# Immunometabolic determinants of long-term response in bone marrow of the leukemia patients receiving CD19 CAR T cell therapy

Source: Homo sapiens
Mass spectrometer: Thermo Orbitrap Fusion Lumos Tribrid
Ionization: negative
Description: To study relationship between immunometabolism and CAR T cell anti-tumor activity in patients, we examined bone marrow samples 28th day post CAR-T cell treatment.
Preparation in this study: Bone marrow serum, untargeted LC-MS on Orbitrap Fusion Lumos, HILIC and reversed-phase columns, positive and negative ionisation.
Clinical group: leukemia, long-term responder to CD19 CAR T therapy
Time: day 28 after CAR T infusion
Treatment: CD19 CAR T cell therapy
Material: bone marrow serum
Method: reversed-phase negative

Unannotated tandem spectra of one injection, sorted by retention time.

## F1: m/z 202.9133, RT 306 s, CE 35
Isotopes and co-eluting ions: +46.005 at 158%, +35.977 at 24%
strong (>30%): 45.979 54.974 57.994 75.005 138.008 149.988 154.819

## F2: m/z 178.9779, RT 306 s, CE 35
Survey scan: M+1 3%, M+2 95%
strong (>30%): 44.998 90.998
medium (5-30%): 47.008 134.987
weak (<5%): 46.009 55.023 92.995 93.042 94.993 105.096 108.008 143.914 157.163

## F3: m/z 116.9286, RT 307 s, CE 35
strong (>30%): 99.925 116.928
medium (5-30%): 73.029
weak (<5%): 59.013 71.050

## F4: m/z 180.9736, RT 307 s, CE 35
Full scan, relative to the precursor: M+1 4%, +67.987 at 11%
strong (>30%): 44.998 49.004 92.993
medium (5-30%): 92.919 112.985 136.983
weak (<5%): 68.995 90.904

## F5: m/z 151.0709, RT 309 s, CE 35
strong (>30%): 86.051 88.066 106.077
medium (5-30%): 151.070
weak (<5%): 44.998 49.044 50.028 58.949 87.066

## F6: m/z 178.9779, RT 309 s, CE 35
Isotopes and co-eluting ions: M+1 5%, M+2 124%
strong (>30%): 44.998 90.998
medium (5-30%): 47.008 134.987
weak (<5%): 76.982 84.990 94.993 97.073 110.944 124.035 134.888 148.999

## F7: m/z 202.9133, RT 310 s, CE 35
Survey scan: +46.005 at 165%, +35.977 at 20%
strong (>30%): 44.998 55.058 75.005 143.181 168.076

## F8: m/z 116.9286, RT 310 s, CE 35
strong (>30%): 99.925 116.928
medium (5-30%): 73.029
weak (<5%): 59.013 71.050

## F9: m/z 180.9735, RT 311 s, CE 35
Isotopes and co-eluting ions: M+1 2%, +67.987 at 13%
strong (>30%): 44.998 49.004 92.993
medium (5-30%): 92.919 112.985 136.983
weak (<5%): 68.995 90.904 136.909

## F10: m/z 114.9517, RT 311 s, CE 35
strong (>30%): 68.995 114.951
medium (5-30%): 41.998 44.998 47.002 71.013 97.931 112.881
weak (<5%): 46.968 102.112

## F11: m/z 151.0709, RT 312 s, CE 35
strong (>30%): 86.051 88.066 106.077
medium (5-30%): 44.998 151.070
weak (<5%): 42.914 107.050 107.113

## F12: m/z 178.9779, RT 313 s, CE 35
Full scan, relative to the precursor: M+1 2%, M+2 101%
strong (>30%): 44.998 90.998
medium (5-30%): 47.008 94.993 134.987
weak (<5%): 84.990 92.995 144.871

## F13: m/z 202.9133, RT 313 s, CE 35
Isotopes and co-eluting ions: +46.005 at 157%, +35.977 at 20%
strong (>30%): 44.031 44.998 72.086 75.005 90.872 98.985 145.111

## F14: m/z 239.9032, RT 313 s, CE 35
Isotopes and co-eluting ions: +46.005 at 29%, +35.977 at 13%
strong (>30%): 43.973 47.041 54.997 70.009 74.094 83.935 234.152

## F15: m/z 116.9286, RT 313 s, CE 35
strong (>30%): 99.925 116.928
medium (5-30%): 73.029
weak (<5%): 59.013 71.050

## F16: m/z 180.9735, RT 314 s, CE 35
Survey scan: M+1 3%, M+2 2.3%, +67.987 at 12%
strong (>30%): 44.998 92.993
medium (5-30%): 49.004 68.995 90.904 92.919 112.985 136.983
weak (<5%): 170.178 172.888

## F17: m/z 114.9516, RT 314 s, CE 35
strong (>30%): 97.931 114.951
medium (5-30%): 41.998 44.998 47.002 68.995 71.013 111.149
weak (<5%): 92.945

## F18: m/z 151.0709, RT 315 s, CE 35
strong (>30%): 86.051 88.066 106.077
medium (5-30%): 44.998 151.071
weak (<5%): 41.021 43.027 43.969 102.094 106.953 130.930

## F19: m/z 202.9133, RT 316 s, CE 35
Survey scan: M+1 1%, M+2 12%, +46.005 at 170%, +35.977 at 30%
strong (>30%): 44.998 47.871 49.092 50.728 58.294 75.005 76.809 112.347 136.513 148.660 166.577 178.295
medium (5-30%): 48.140 65.831 77.211 92.348 98.924 108.670

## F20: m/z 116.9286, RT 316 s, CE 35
strong (>30%): 99.925 116.928
medium (5-30%): 73.029
weak (<5%): 59.013 71.050

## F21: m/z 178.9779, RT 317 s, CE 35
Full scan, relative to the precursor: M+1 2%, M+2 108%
strong (>30%): 44.998 90.998
medium (5-30%): 47.008 84.990 94.993 134.987
weak (<5%): 44.065 49.036 53.971 92.995 97.980 142.988 162.905

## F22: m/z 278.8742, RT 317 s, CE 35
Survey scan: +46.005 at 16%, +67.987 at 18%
strong (>30%): 194.888 222.883
medium (5-30%): 52.902 77.000 123.963 152.154 169.970 186.056 234.884 254.170

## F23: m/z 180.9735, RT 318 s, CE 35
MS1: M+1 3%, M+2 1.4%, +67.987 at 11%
strong (>30%): 44.998 92.993
medium (5-30%): 49.004 68.995 90.904 92.919 121.029 136.983
weak (<5%): 59.014 112.985

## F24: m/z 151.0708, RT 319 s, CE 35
strong (>30%): 86.051 88.067 106.077
medium (5-30%): 44.998 151.070
weak (<5%): 100.069

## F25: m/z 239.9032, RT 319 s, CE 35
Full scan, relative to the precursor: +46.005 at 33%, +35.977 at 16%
strong (>30%): 44.352 44.881 47.684 47.714 50.728 55.844 57.337 58.932 65.163 69.542 178.294

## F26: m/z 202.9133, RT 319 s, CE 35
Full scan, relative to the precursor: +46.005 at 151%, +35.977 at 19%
strong (>30%): 44.998 53.979 66.016 75.005 77.879 157.118

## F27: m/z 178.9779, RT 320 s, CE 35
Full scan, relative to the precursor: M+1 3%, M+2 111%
strong (>30%): 44.998 90.998
medium (5-30%): 47.008 134.987
weak (<5%): 41.987 61.916 94.993

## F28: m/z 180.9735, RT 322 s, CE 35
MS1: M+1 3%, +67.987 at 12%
strong (>30%): 44.998 49.003 92.993
medium (5-30%): 68.995 92.919 136.983
weak (<5%): 68.997 90.904 112.985

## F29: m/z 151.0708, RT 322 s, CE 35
strong (>30%): 86.051 88.066 106.077
medium (5-30%): 44.998 151.070
weak (<5%): 50.944 128.994

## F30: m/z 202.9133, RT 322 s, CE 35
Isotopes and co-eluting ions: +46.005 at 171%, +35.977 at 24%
strong (>30%): 51.034 61.995 75.005 116.856

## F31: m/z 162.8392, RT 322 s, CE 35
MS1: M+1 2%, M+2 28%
strong (>30%): 44.998 118.918 118.992 134.913 162.838
medium (5-30%): 40.050 59.014 69.056 103.125 119.104

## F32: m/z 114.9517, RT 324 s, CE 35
strong (>30%): 114.951
medium (5-30%): 41.998 44.998 47.002 68.995 71.013 97.931
weak (<5%): 41.065 43.975

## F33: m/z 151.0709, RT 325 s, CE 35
strong (>30%): 86.051 88.066 106.077
medium (5-30%): 44.998 151.070
weak (<5%): 55.026 55.049 86.894 97.000 99.023

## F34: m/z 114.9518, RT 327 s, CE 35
strong (>30%): 97.931 114.951
medium (5-30%): 41.998 44.998 47.002 68.995
weak (<5%): 41.016 59.014 61.912 104.995

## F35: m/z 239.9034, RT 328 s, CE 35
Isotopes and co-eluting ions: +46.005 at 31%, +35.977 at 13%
strong (>30%): 55.991 57.023 61.009 88.040 101.078 151.923 167.917 227.875

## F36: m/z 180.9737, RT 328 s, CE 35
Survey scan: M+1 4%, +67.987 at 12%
strong (>30%): 44.998 92.993
medium (5-30%): 49.004 68.995 92.919 136.983
weak (<5%): 90.904 112.986

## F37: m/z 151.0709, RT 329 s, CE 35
strong (>30%): 86.051 88.067 106.077
medium (5-30%): 44.998 151.070
weak (<5%): 45.952 45.967 49.076 77.092 137.823

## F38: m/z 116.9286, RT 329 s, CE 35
strong (>30%): 99.925 116.928
medium (5-30%): 73.029
weak (<5%): 59.013 71.050

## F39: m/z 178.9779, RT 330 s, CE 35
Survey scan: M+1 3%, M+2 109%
strong (>30%): 44.998 90.998
medium (5-30%): 47.008 84.990 92.995 134.987
weak (<5%): 59.014 98.049

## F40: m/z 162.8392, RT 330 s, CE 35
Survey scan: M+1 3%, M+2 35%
strong (>30%): 44.998 118.918 118.992 134.913 162.838
medium (5-30%): 63.893 92.995

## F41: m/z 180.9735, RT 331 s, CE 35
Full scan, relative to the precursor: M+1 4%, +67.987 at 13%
strong (>30%): 44.998 92.993
medium (5-30%): 49.004 68.995 92.919 136.983
weak (<5%): 90.904 112.985

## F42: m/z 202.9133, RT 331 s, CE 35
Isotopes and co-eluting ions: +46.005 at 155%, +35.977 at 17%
strong (>30%): 44.998 60.093 64.022 66.977 75.005 173.891

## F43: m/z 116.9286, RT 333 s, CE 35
strong (>30%): 99.925 116.928
medium (5-30%): 73.029
weak (<5%): 59.013 71.050

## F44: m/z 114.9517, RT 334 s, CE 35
strong (>30%): 68.995 97.931 114.951
medium (5-30%): 41.998 44.998 47.002 71.014 76.061 79.096 79.972 90.044 94.021

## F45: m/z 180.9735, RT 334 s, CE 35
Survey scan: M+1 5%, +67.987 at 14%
strong (>30%): 44.998 49.004 92.993
medium (5-30%): 68.995 90.904 92.919 112.985 136.983
weak (<5%): 136.909

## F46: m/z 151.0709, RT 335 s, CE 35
strong (>30%): 86.051 88.066 106.077
medium (5-30%): 44.998 151.070
weak (<5%): 78.881 94.980 127.063

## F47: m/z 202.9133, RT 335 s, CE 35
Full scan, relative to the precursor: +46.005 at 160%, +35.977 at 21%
strong (>30%): 44.998 50.728 75.005 178.299
medium (5-30%): 47.260 58.585 59.612 68.446 70.226 73.200 88.221 125.474 191.816

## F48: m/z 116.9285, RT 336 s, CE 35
strong (>30%): 99.925 116.928
medium (5-30%): 73.029
weak (<5%): 59.013 71.050

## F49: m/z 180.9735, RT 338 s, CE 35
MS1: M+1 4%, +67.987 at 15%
strong (>30%): 44.998 92.993
medium (5-30%): 49.004 68.995 90.904 92.919 112.985 136.983

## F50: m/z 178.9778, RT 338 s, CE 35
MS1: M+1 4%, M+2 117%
strong (>30%): 44.998 90.998
medium (5-30%): 47.008 92.995 134.987
weak (<5%): 94.993

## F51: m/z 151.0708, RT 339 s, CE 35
strong (>30%): 86.051 88.066 106.077
medium (5-30%): 44.998 151.070
weak (<5%): 81.971 131.910

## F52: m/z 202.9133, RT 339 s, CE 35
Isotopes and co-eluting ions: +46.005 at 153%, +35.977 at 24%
strong (>30%): 44.998 75.005 91.976 93.932 147.896 173.198 173.828 178.161 186.814

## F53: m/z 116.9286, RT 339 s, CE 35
strong (>30%): 99.925 116.928
medium (5-30%): 73.029
weak (<5%): 59.013 71.050

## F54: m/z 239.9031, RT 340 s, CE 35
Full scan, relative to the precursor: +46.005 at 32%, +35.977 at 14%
strong (>30%): 149.602 149.612 149.621 149.631 149.640
medium (5-30%): 67.984 80.216 90.190 94.669 94.673 105.426 149.585 149.594 149.648 149.657 149.665 178.294 195.783

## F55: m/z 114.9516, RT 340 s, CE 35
strong (>30%): 68.995 97.931 114.951
medium (5-30%): 41.998 44.998 47.002 58.011 71.013

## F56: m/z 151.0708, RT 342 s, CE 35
strong (>30%): 86.051 88.066 106.077
medium (5-30%): 44.998 151.070
weak (<5%): 40.918 42.914 46.981 55.029 68.995 83.072

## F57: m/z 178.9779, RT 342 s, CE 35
strong (>30%): 44.998 90.998
medium (5-30%): 47.008 92.995 94.992 122.959 134.987
weak (<5%): 59.014 84.990 128.023

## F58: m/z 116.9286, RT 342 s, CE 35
strong (>30%): 71.050 99.925
medium (5-30%): 116.928
weak (<5%): 73.029

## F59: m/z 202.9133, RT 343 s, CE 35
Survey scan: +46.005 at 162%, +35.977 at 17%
strong (>30%): 44.030 44.961 44.998 59.013 74.024 75.005 79.997 95.988 111.953 116.050 142.088 176.123

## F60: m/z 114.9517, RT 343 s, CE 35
strong (>30%): 68.995 97.931 114.951
medium (5-30%): 41.973 41.998 44.998 47.002 48.993 64.029 64.056

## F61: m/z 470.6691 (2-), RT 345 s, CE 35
strong (>30%): 128.035 141.066 185.056 265.130 283.140 397.183 461.663 470.667
medium (5-30%): 96.009 127.051 137.071 167.046 284.143 429.125 452.658 462.164 526.142 609.227

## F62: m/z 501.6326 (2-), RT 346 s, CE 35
strong (>30%): 128.035 185.056 265.129 283.140 358.015 397.183 474.616 483.621 484.122 492.626
medium (5-30%): 137.071 141.066 246.983 264.993 423.090 493.127 501.631 609.226

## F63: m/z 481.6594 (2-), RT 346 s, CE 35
strong (>30%): 265.129 283.140 481.658
medium (5-30%): 127.051 128.035 137.071 167.045 185.056 207.038 336.080 397.183 433.097 451.107 472.653 473.153 548.123
weak (<5%): 225.049 318.070

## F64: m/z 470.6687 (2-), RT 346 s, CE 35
strong (>30%): 128.035 141.066 185.056 265.130 283.140 284.143 397.183 398.186 462.164 462.664
medium (5-30%): 127.051 129.038 137.071 167.046 186.059 266.133 453.159 610.229

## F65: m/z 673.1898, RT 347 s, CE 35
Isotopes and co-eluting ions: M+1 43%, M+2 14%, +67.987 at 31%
strong (>30%): 153.962 210.983 237.014 340.041 469.098
medium (5-30%): 142.066 171.973 203.082 228.014 283.019 301.030
weak (<5%): 68.051 96.960 123.951 206.047 209.975 210.003 627.130

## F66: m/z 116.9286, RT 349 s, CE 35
strong (>30%): 99.925 116.928
medium (5-30%): 71.050 73.029
weak (<5%): 59.013

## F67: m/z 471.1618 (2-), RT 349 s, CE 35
strong (>30%): 128.035 141.066 185.056 265.129 283.140 462.156 471.161
medium (5-30%): 96.009 127.051 137.071 167.046 198.935 284.143 380.156 397.183 461.662 462.658 526.141

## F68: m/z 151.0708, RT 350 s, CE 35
strong (>30%): 86.051 88.066 106.077
medium (5-30%): 44.998 151.070
weak (<5%): 42.999 72.894 76.978 92.026 148.911

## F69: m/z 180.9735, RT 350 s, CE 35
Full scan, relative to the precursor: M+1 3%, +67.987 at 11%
strong (>30%): 44.998 92.993
medium (5-30%): 49.004 68.995 92.919 112.985 136.983
weak (<5%): 72.993 73.996 86.986 90.904 119.050 135.044

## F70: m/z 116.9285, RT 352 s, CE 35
strong (>30%): 99.925 116.928
medium (5-30%): 71.050 73.029
weak (<5%): 59.013

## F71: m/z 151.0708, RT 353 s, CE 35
strong (>30%): 86.051 88.066 106.077
medium (5-30%): 44.998 151.070
weak (<5%): 49.071 107.050

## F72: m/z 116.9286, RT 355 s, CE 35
strong (>30%): 99.925 116.928
medium (5-30%): 71.050 73.029
weak (<5%): 59.013

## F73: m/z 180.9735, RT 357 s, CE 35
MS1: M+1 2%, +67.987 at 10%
strong (>30%): 44.998 92.993
medium (5-30%): 49.004 92.919 112.985 119.050 121.029 135.044 136.983
weak (<5%): 59.013 68.995 72.993 90.904 163.039

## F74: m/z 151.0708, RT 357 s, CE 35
strong (>30%): 86.051 88.066 106.077
medium (5-30%): 44.998 151.070
weak (<5%): 57.920 63.003 107.050
